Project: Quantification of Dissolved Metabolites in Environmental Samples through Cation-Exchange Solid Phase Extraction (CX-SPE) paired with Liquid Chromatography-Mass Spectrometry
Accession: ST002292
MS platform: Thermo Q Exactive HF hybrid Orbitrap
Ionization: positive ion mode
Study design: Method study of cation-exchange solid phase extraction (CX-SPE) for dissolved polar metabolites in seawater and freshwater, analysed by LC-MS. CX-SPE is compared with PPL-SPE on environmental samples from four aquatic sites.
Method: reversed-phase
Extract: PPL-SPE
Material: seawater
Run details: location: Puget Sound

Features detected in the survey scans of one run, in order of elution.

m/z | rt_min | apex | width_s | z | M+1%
246.056 | 1.06 | 8.8e4 | 1 | - | -
373.125 | 1.06 | 7.7e4 | 3 | - | -
146.154 | 1.06 | 2.5e5 | 2 | - | -
400.125 | 1.06 | 1.0e5 | 45 | - | -
115.964 | 1.06 | 9.5e4 | 185 | - | -
258.661 | 1.06 | 8.5e4 | 2 | - | -
177.112 | 1.07 | 3.7e5 | 2 | - | -
113.024 | 1.07 | 3.2e5 | 3 | - | -
264.108 | 1.07 | 1.7e5 | 2 | - | -
126.044 | 1.07 | 1.5e5 | 2 | - | -
173.081 | 1.07 | 1.1e5 | 5 | - | -
376.124 | 1.07 | 1.1e5 | 41 | - | -
286.129 | 1.07 | 9.1e4 | 25 | - | -
332.098 | 1.07 | 8.9e4 | 5 | - | -
362.109 | 1.07 | 8.7e4 | 25 | - | -
274.129 | 1.07 | 8.2e4 | 9 | - | -
260.150 | 1.07 | 7.8e4 | 8 | - | -
121.065 | 1.07 | 2.9e5 | 2 | - | -
233.079 | 1.07 | 2.8e5 | 2 | - | -
203.013 | 1.07 | 2.8e5 | 2 | - | -
311.124 | 1.07 | 2.3e5 | 36 | - | -
239.103 | 1.07 | 2.1e5 | 11 | - | -
137.552 | 1.07 | 2.1e5 | 2 | - | -
279.076 | 1.07 | 1.7e5 | 2 | - | -
124.112 | 1.07 | 1.7e5 | 2 | - | -
247.045 | 1.07 | 1.7e5 | 2 | - | -
172.097 | 1.07 | 1.7e5 | 18 | - | -
151.097 | 1.07 | 1.6e5 | 2 | - | -
309.109 | 1.07 | 1.6e5 | 37 | - | -
244.040 | 1.07 | 1.6e5 | 3 | - | -
328.103 | 1.07 | 1.5e5 | 19 | - | -
367.114 | 1.07 | 1.4e5 | 23 | - | -
187.094 | 1.07 | 1.4e5 | 2 | - | -
227.996 | 1.07 | 1.2e5 | 2 | - | -
280.130 | 1.07 | 1.2e5 | 3 | - | -
300.108 | 1.07 | 1.2e5 | 18 | - | -
302.124 | 1.07 | 1.2e5 | 37 | - | -
166.050 | 1.07 | 1.2e5 | 3 | - | -
337.104 | 1.07 | 1.1e5 | 14 | - | -
416.120 | 1.07 | 1.1e5 | 33 | - | -
346.114 | 1.07 | 1.1e5 | 27 | - | -
374.109 | 1.07 | 1.1e5 | 32 | - | -
290.124 | 1.07 | 1.0e5 | 34 | - | -
260.077 | 1.07 | 1.0e5 | 2 | - | -
348.177 | 1.07 | 9.9e4 | 3 | - | -
371.146 | 1.07 | 9.9e4 | 8 | - | -
402.104 | 1.07 | 9.9e4 | 14 | - | -
228.087 | 1.07 | 9.8e4 | 5 | - | -
334.114 | 1.07 | 9.6e4 | 16 | - | -
300.145 | 1.07 | 9.2e4 | 9 | - | -
201.070 | 1.07 | 9.2e4 | 1 | - | -
302.088 | 1.07 | 8.7e4 | 9 | - | -
279.098 | 1.07 | 8.7e4 | 3 | - | -
355.150 | 1.07 | 8.6e4 | 42 | - | -
158.118 | 1.07 | 8.5e4 | 2 | - | -
278.139 | 1.07 | 8.0e4 | 24 | - | -
256.082 | 1.07 | 7.9e4 | 6 | - | -
304.187 | 1.07 | 7.8e4 | 2 | - | -
326.124 | 1.07 | 7.7e4 | 71 | - | -
332.182 | 1.07 | 7.1e4 | 3 | - | -
228.060 | 1.08 | 3.6e5 | 2 | - | -
191.076 | 1.08 | 3.2e5 | 2 | - | -
126.042 | 1.08 | 2.9e5 | 2 | - | -
233.039 | 1.08 | 2.5e5 | 2 | - | -
179.567 | 1.08 | 2.5e5 | 2 | - | -
221.024 | 1.08 | 2.2e5 | 2 | - | -
127.029 | 1.08 | 2.2e5 | 2 | - | -
142.044 | 1.08 | 1.6e5 | 2 | - | -
138.566 | 1.08 | 1.6e5 | 2 | - | -
144.052 | 1.08 | 1.5e5 | 2 | - | -
191.092 | 1.08 | 1.5e5 | 3 | - | -
127.058 | 1.08 | 1.4e5 | 2 | - | -
136.034 | 1.08 | 1.4e5 | 2 | - | -
153.066 | 1.08 | 1.3e5 | 11 | - | -
301.065 | 1.08 | 1.2e5 | 2 | - | -
308.113 | 1.08 | 1.2e5 | 8 | - | -
298.093 | 1.08 | 1.1e5 | 9 | - | -
388.124 | 1.08 | 1.1e5 | 53 | - | -
272.027 | 1.08 | 9.5e4 | 2 | - | -
234.077 | 1.08 | 9.3e4 | 1 | - | -
147.542 | 1.08 | 9.2e4 | 1 | - | -
383.146 | 1.08 | 9.2e4 | 3 | - | -
404.119 | 1.08 | 9.1e4 | 28 | - | -
162.008 | 1.08 | 9.0e4 | 8 | - | -
138.092 | 1.08 | 8.9e4 | 2 | - | -
234.113 | 1.08 | 8.0e4 | 10 | - | -
360.093 | 1.08 | 7.6e4 | 9 | - | -
315.108 | 1.08 | 7.0e4 | 3 | - | -
117.042 | 1.08 | 3.8e5 | 27 | - | -
123.539 | 1.08 | 3.4e5 | 2 | - | -
113.065 | 1.08 | 3.3e5 | 2 | - | -
114.049 | 1.08 | 3.1e5 | 2 | - | -
132.073 | 1.08 | 3.0e5 | 2 | - | -
237.060 | 1.08 | 2.8e5 | 2 | - | -
114.534 | 1.08 | 1.9e5 | 2 | - | -
189.007 | 1.08 | 1.8e5 | 2 | - | -
215.028 | 1.08 | 1.6e5 | 2 | - | -
298.129 | 1.08 | 1.5e5 | 5 | - | -
154.123 | 1.08 | 1.4e5 | 4 | - | -
170.562 | 1.08 | 1.3e5 | 1 | - | -
308.016 | 1.08 | 1.2e5 | 2 | - | -
386.109 | 1.08 | 1.2e5 | 16 | - | -
135.548 | 1.08 | 1.2e5 | 2 | - | -
147.056 | 1.08 | 1.1e5 | 2 | - | -
320.135 | 1.08 | 1.1e5 | 13 | - | -
397.125 | 1.08 | 1.1e5 | 15 | - | -
316.103 | 1.08 | 1.1e5 | 23 | - | -
253.050 | 1.08 | 1.1e5 | 2 | - | -
115.521 | 1.08 | 1.1e5 | 2 | - | -
127.051 | 1.08 | 9.8e4 | 2 | - | -
318.119 | 1.08 | 9.6e4 | 9 | - | -
167.070 | 1.08 | 8.8e4 | 9 | - | -
286.093 | 1.08 | 8.8e4 | 20 | - | -
371.098 | 1.08 | 8.6e4 | 5 | - | -
367.150 | 1.08 | 8.4e4 | 3 | - | -
169.050 | 1.08 | 8.4e4 | 9 | - | -
124.526 | 1.08 | 8.0e4 | 2 | - | -
256.129 | 1.08 | 7.9e4 | 3 | - | -
334.198 | 1.08 | 7.5e4 | 3 | - | -
202.071 | 1.08 | 7.5e4 | 3 | - | -
116.071 | 1.09 | 4.4e5 | 5 | - | -
115.039 | 1.09 | 3.3e5 | 3 | - | -
144.139 | 1.09 | 2.4e5 | 5 | - | -
163.097 | 1.09 | 1.9e5 | 2 | - | -
193.097 | 1.09 | 1.7e5 | 4 | - | -
369.130 | 1.09 | 1.4e5 | 39 | - | -
300.202 | 1.09 | 1.4e5 | 3 | - | -
222.549 | 1.09 | 1.3e5 | 14 | - | -
296.150 | 1.09 | 1.1e5 | 13 | - | -
199.181 | 1.09 | 1.0e5 | 5 | - | -
318.203 | 1.09 | 1.0e5 | 6 | - | -
281.150 | 1.09 | 1.0e5 | 4 | - | -
166.073 | 1.09 | 9.5e4 | 1 | - | -
210.076 | 1.09 | 9.5e4 | 8 | - | -
270.098 | 1.09 | 9.3e4 | 37 | - | -
328.140 | 1.09 | 9.3e4 | 5 | - | -
139.039 | 1.09 | 9.0e4 | 30 | - | -
368.146 | 1.09 | 8.1e4 | 5 | - | -
168.063 | 1.09 | 4.4e5 | 2 | - | -
277.126 | 1.09 | 2.2e5 | 3 | - | -
152.057 | 1.09 | 2.0e5 | 3 | - | -
144.048 | 1.09 | 1.5e5 | 2 | - | -
174.954 | 1.09 | 1.3e5 | 57 | - | -
181.061 | 1.09 | 1.3e5 | 4 | - | -
160.097 | 1.09 | 1.2e5 | 2 | - | -
272.171 | 1.09 | 1.1e5 | 3 | - | -
284.099 | 1.10 | 2.2e5 | 2 | - | -
191.139 | 1.10 | 2.0e5 | 2 | - | -
284.113 | 1.10 | 1.8e5 | 4 | - | -
297.145 | 1.10 | 1.4e5 | 33 | - | -
259.115 | 1.10 | 1.1e5 | 2 | - | -
145.050 | 1.11 | 4.4e5 | 3 | - | -
253.119 | 1.11 | 2.6e5 | 5 | - | -
290.171 | 1.11 | 1.5e5 | 5 | - | -
133.029 | 1.11 | 1.2e5 | 3 | - | -
199.058 | 1.11 | 1.1e5 | 2 | - | -
245.114 | 1.11 | 1.1e5 | 3 | - | -
224.023 | 1.11 | 1.1e5 | 2 | - | -
213.077 | 1.11 | 9.3e4 | 6 | - | -
121.027 | 1.11 | 7.1e4 | 11 | - | -
103.039 | 1.11 | 6.6e4 | 2 | - | -
153.102 | 1.11 | 6.4e4 | 2 | - | -
159.065 | 1.11 | 1.9e5 | 3 | - | -
162.076 | 1.11 | 1.8e5 | 3 | - | -
286.165 | 1.11 | 8.9e4 | 4 | - | -
229.119 | 1.11 | 8.4e4 | 4 | - | -
146.060 | 1.11 | 7.5e4 | 2 | - | -
170.154 | 1.12 | 3.3e5 | 3 | - | -
230.139 | 1.12 | 3.2e5 | 3 | - | -
240.108 | 1.12 | 2.9e5 | 3 | - | -
268.140 | 1.12 | 2.5e5 | 3 | - | -
246.145 | 1.12 | 1.8e5 | 4 | - | -
288.192 | 1.12 | 1.2e5 | 2 | - | -
250.094 | 1.12 | 8.2e4 | 1 | - | -
236.128 | 1.12 | 1.3e5 | 14 | - | -
187.090 | 1.12 | 9.2e4 | 1 | - | -
127.125 | 1.13 | 4.7e5 | 2 | - | -
173.130 | 1.13 | 4.6e5 | 2 | - | -
276.108 | 1.13 | 2.9e5 | 3 | - | -
321.166 | 1.13 | 1.4e5 | 2 | - | -
268.155 | 1.13 | 6.6e4 | 3 | - | -
399.141 | 1.13 | 6.6e4 | 3 | - | -
181.097 | 1.13 | 3.1e5 | 3 | - | -
189.124 | 1.13 | 2.7e5 | 3 | - | -
109.092 | 1.13 | 1.3e5 | 2 | - | -
279.098 | 1.13 | 1.2e5 | 4 | - | -
273.145 | 1.13 | 9.4e4 | 6 | - | -
330.059 | 1.13 | 7.7e4 | 15 | - | -
371.145 | 1.13 | 7.5e4 | 18 | - | -
124.087 | 1.13 | 7.4e4 | 5 | - | -
143.107 | 1.13 | 6.5e4 | 9 | - | -
158.081 | 1.14 | 2.3e5 | 4 | - | -
199.097 | 1.14 | 1.7e5 | 4 | - | -
274.177 | 1.14 | 1.6e5 | 4 | - | -
149.060 | 1.14 | 1.6e5 | 5 | - | -
240.087 | 1.14 | 1.0e5 | 21 | - | -
348.177 | 1.14 | 9.9e4 | 4 | - | -
131.049 | 1.14 | 9.2e4 | 2 | - | -
312.145 | 1.14 | 8.8e4 | 15 | - | -
262.165 | 1.14 | 8.4e4 | 11 | - | -
210.149 | 1.14 | 8.3e4 | 5 | - | -
256.118 | 1.14 | 8.2e4 | 10 | - | -
157.097 | 1.14 | 7.9e4 | 3 | - | -
165.103 | 1.14 | 7.7e4 | 2 | - | -
151.950 | 1.14 | 7.1e4 | 13 | - | -
310.129 | 1.14 | 7.0e4 | 2 | - | -
183.063 | 1.14 | 3.4e5 | 3 | - | -
206.139 | 1.14 | 1.5e5 | 3 | - | -
266.139 | 1.14 | 1.4e5 | 14 | - | -
275.161 | 1.14 | 8.9e4 | 3 | - | -
181.105 | 1.14 | 8.8e4 | 4 | - | -
298.165 | 1.14 | 8.1e4 | 15 | - | -
306.155 | 1.14 | 7.5e4 | 5 | - | -
252.160 | 1.14 | 7.0e4 | 3 | - | -
257.150 | 1.14 | 6.5e4 | 5 | - | -
197.042 | 1.15 | 4.2e5 | 3 | - | -
157.050 | 1.15 | 3.4e5 | 3 | - | -
192.115 | 1.15 | 2.8e5 | 4 | - | -
181.026 | 1.15 | 2.5e5 | 3 | - | -
180.073 | 1.15 | 1.6e5 | 25 | - | -
192.087 | 1.15 | 1.6e5 | 3 | - | -
144.102 | 1.15 | 1.3e5 | 4 | - | -
318.166 | 1.15 | 1.2e5 | 11 | - | -
194.112 | 1.15 | 1.1e5 | 4 | - | -
159.011 | 1.15 | 1.0e5 | 142 | - | -
148.034 | 1.15 | 9.5e4 | 1 | - | -
236.986 | 1.15 | 9.2e4 | 24 | - | -
189.076 | 1.15 | 8.0e4 | 5 | - | -
228.106 | 1.15 | 6.5e4 | 7 | - | -
220.155 | 1.15 | 1.9e5 | 2 | - | -
226.084 | 1.15 | 1.7e5 | 3 | - | -
304.187 | 1.15 | 1.4e5 | 5 | - | -
197.079 | 1.15 | 1.1e5 | 6 | - | -
212.092 | 1.15 | 1.0e5 | 22 | - | -
192.123 | 1.15 | 1.0e5 | 3 | - | -
187.060 | 1.15 | 9.9e4 | 7 | - | -
190.108 | 1.15 | 7.0e4 | 8 | - | -
230.103 | 1.16 | 9.9e4 | 7 | - | -
254.175 | 1.16 | 8.9e4 | 7 | - | -
198.001 | 1.16 | 8.7e4 | 43 | - | -
188.165 | 1.16 | 8.4e4 | 1 | - | -
136.526 | 1.16 | 7.6e4 | 2 | - | -
195.077 | 1.16 | 6.9e4 | 6 | - | -
228.087 | 1.16 | 6.9e4 | 2 | - | -
149.081 | 1.16 | 1.3e5 | 2 | - | -
150.078 | 1.16 | 1.2e5 | 3 | - | -
232.119 | 1.16 | 1.1e5 | 10 | - | -
362.193 | 1.16 | 9.7e4 | 5 | - | -
237.076 | 1.16 | 9.5e4 | 31 | - | -
105.037 | 1.16 | 8.0e4 | 2 | - | -
183.113 | 1.16 | 7.6e4 | 8 | - | -
159.113 | 1.17 | 1.3e5 | 3 | - | -
91.028 | 1.17 | 7.2e4 | 4 | - | -
248.150 | 1.17 | 3.1e5 | 3 | - | -
247.129 | 1.17 | 2.5e5 | 3 | - | -
260.161 | 1.17 | 2.4e5 | 3 | - | -
267.134 | 1.17 | 1.9e5 | 4 | - | -
203.092 | 1.17 | 1.6e5 | 3 | - | -
154.050 | 1.17 | 7.3e4 | 3 | - | -
152.996 | 1.17 | 6.7e4 | 4 | - | -
291.142 | 1.17 | 6.4e4 | 3 | - | -
103.087 | 1.18 | 1.2e5 | 3 | - | -
139.982 | 1.18 | 8.9e4 | 159 | - | -
110.522 | 1.18 | 7.8e4 | 9 | - | -
288.192 | 1.18 | 7.5e4 | 2 | - | -
240.073 | 1.18 | 9.8e4 | 2 | - | -
213.087 | 1.18 | 6.7e4 | 2 | - | -
131.071 | 1.19 | 1.2e5 | 7 | - | -
201.147 | 1.19 | 8.9e4 | 2 | - | -
340.103 | 1.19 | 8.3e4 | 40 | - | -
212.129 | 1.19 | 7.3e4 | 3 | - | -
152.996 | 1.19 | 6.7e4 | 9 | - | -
197.129 | 1.19 | 6.6e4 | 2 | - | -
310.140 | 1.19 | 6.4e4 | 3 | - | -
230.139 | 1.20 | 2.5e5 | 3 | - | -
129.020 | 1.20 | 8.2e4 | 10 | - | -
337.103 | 1.20 | 7.6e4 | 8 | - | -
187.094 | 1.20 | 2.4e5 | 2 | - | -
186.956 | 1.20 | 2.0e5 | 187 | - | -
165.112 | 1.20 | 1.6e5 | 3 | - | -
120.981 | 1.20 | 1.5e5 | 155 | - | -
218.139 | 1.20 | 9.0e4 | 3 | - | -
229.073 | 1.20 | 6.4e4 | 4 | - | -
281.114 | 1.21 | 1.9e5 | 32 | - | -
171.065 | 1.21 | 1.2e5 | 7 | - | -
208.047 | 1.21 | 1.1e5 | 3 | - | -
210.170 | 1.21 | 8.4e4 | 2 | - | -
252.160 | 1.21 | 8.2e4 | 9 | - | -
115.958 | 1.21 | 7.3e4 | 10 | - | -
322.188 | 1.21 | 7.0e4 | 2 | - | -
97.029 | 1.21 | 2.4e5 | 3 | - | -
236.150 | 1.21 | 1.3e5 | 3 | - | -
127.051 | 1.21 | 9.7e4 | 3 | - | -
264.181 | 1.21 | 9.4e4 | 4 | - | -
111.056 | 1.21 | 9.2e4 | 8 | - | -
137.096 | 1.21 | 6.4e4 | 5 | - | -
359.229 | 1.22 | 1.7e5 | 4 | - | -
175.050 | 1.22 | 1.0e5 | 55 | - | -
390.188 | 1.22 | 7.9e4 | 5 | - | -
130.017 | 1.22 | 7.4e4 | 14 | - | -
199.060 | 1.22 | 6.5e4 | 5 | - | -
180.160 | 1.22 | 1.2e5 | 2 | - | -
196.134 | 1.22 | 7.4e4 | 4 | - | -
282.098 | 1.22 | 7.2e4 | 17 | - | -
320.075 | 1.22 | 6.7e4 | 6 | - | -
155.118 | 1.23 | 8.4e4 | 2 | - | -
294.145 | 1.23 | 8.1e4 | 4 | - | -
402.104 | 1.23 | 6.5e4 | 4 | - | -
201.075 | 1.23 | 8.0e4 | 3 | - | -
334.150 | 1.23 | 7.2e4 | 7 | - | -
278.124 | 1.23 | 7.0e4 | 12 | - | -
432.115 | 1.23 | 6.7e4 | 4 | - | -
348.166 | 1.23 | 6.4e4 | 9 | - | -
159.969 | 1.24 | 3.9e5 | 156 | - | -
332.182 | 1.24 | 1.8e5 | 7 | - | -
244.202 | 1.24 | 1.3e5 | 3 | - | -
262.129 | 1.24 | 8.9e4 | 13 | - | -
298.129 | 1.24 | 7.4e4 | 47 | - | -
376.172 | 1.24 | 6.9e4 | 2 | - | -
209.092 | 1.24 | 1.8e5 | 7 | - | -
242.103 | 1.24 | 8.5e4 | 24 | - | -
184.540 | 1.24 | 8.3e4 | 9 | - | -
139.112 | 1.24 | 6.7e4 | 21 | - | -
164.093 | 1.25 | 2.2e5 | 3 | - | -
274.122 | 1.25 | 7.5e4 | 8 | - | -
260.151 | 1.25 | 6.4e4 | 11 | - | -
188.038 | 1.25 | 2.9e5 | 3 | - | -
296.125 | 1.25 | 7.0e4 | 3 | - | -
310.165 | 1.25 | 6.8e4 | 6 | - | -
138.092 | 1.26 | 3.6e5 | 4 | - | -
261.145 | 1.26 | 2.6e5 | 3 | - | -
102.128 | 1.26 | 1.0e5 | 3 | - | -
418.135 | 1.26 | 9.0e4 | 41 | - | -
114.055 | 1.26 | 8.1e4 | 9 | - | -
141.959 | 1.26 | 3.8e5 | 162 | - | -
128.144 | 1.26 | 1.7e5 | 4 | - | -
188.071 | 1.26 | 1.2e5 | 3 | - | -
206.118 | 1.26 | 9.5e4 | 31 | - | -
198.149 | 1.26 | 7.4e4 | 4 | - | -
119.049 | 1.26 | 7.0e4 | 2 | - | -
264.160 | 1.27 | 1.6e5 | 4 | - | -
156.139 | 1.27 | 7.2e4 | 2 | - | -
264.145 | 1.27 | 7.0e4 | 4 | - | -
171.065 | 1.28 | 3.2e5 | 3 | - | -
189.076 | 1.28 | 2.4e5 | 3 | - | -
234.134 | 1.28 | 1.8e5 | 4 | - | -
99.081 | 1.28 | 1.7e5 | 9 | - | -
292.176 | 1.28 | 1.4e5 | 4 | - | -
200.092 | 1.28 | 1.3e5 | 12 | - | -
318.119 | 1.28 | 8.6e4 | 42 | - | -
167.070 | 1.28 | 1.2e5 | 16 | - | -
211.058 | 1.28 | 1.2e5 | 3 | - | -
248.113 | 1.28 | 8.8e4 | 11 | - | -
388.161 | 1.28 | 6.6e4 | 6 | - | -
151.062 | 1.29 | 1.2e5 | 2 | - | -
329.087 | 1.29 | 7.0e4 | 14 | - | -
365.135 | 1.29 | 7.7e4 | 44 | - | -
213.925 | 1.29 | 7.3e4 | 4 | - | -
384.130 | 1.29 | 7.3e4 | 14 | - | -
246.134 | 1.30 | 1.0e5 | 12 | - | -
252.145 | 1.30 | 8.1e4 | 4 | - | -
179.082 | 1.30 | 7.8e4 | 4 | - | -
174.149 | 1.30 | 7.3e4 | 2 | - | -
315.108 | 1.30 | 6.5e4 | 8 | - | -
107.086 | 1.30 | 1.8e5 | 5 | - | -
98.061 | 1.30 | 1.5e5 | 5 | - | -
121.102 | 1.30 | 8.0e4 | 7 | - | -
160.031 | 1.30 | 7.0e4 | 6 | - | -
341.124 | 1.30 | 6.4e4 | 4 | - | -
125.096 | 1.31 | 4.5e5 | 3 | - | -
218.102 | 1.31 | 1.2e5 | 11 | - | -
390.140 | 1.31 | 9.0e4 | 48 | - | -
357.119 | 1.31 | 6.8e4 | 6 | - | -
242.139 | 1.31 | 6.6e4 | 2 | - | -
166.123 | 1.31 | 4.1e5 | 3 | - | -
156.066 | 1.31 | 3.7e5 | 3 | - | -
198.076 | 1.31 | 3.5e5 | 3 | - | -
253.119 | 1.31 | 2.6e5 | 3 | - | -
229.119 | 1.31 | 1.5e5 | 5 | - | -
263.103 | 1.31 | 1.3e5 | 3 | - | -
268.155 | 1.31 | 1.3e5 | 14 | - | -
177.112 | 1.31 | 1.3e5 | 3 | - | -
358.114 | 1.31 | 1.2e5 | 45 | - | -
280.176 | 1.31 | 9.8e4 | 3 | - | -
318.166 | 1.31 | 8.9e4 | 2 | - | -
354.119 | 1.31 | 8.1e4 | 40 | - | -
230.085 | 1.31 | 8.0e4 | 167 | - | -
383.146 | 1.31 | 7.6e4 | 6 | - | -
339.156 | 1.31 | 7.5e4 | 6 | - | -
274.129 | 1.31 | 7.0e4 | 10 | - | -
411.140 | 1.31 | 6.6e4 | 9 | - | -
139.052 | 1.32 | 2.0e5 | 2 | - | -
114.972 | 1.32 | 1.2e5 | 157 | - | -
194.154 | 1.32 | 1.0e5 | 3 | - | -
172.133 | 1.32 | 7.7e4 | 3 | - | -
323.102 | 1.32 | 7.5e4 | 2 | - | -
230.139 | 1.32 | 7.2e4 | 3 | - | -
367.103 | 1.32 | 6.8e4 | 7 | - | -
220.118 | 1.32 | 2.2e5 | 3 | - | -
277.105 | 1.32 | 2.2e5 | 3 | - | -
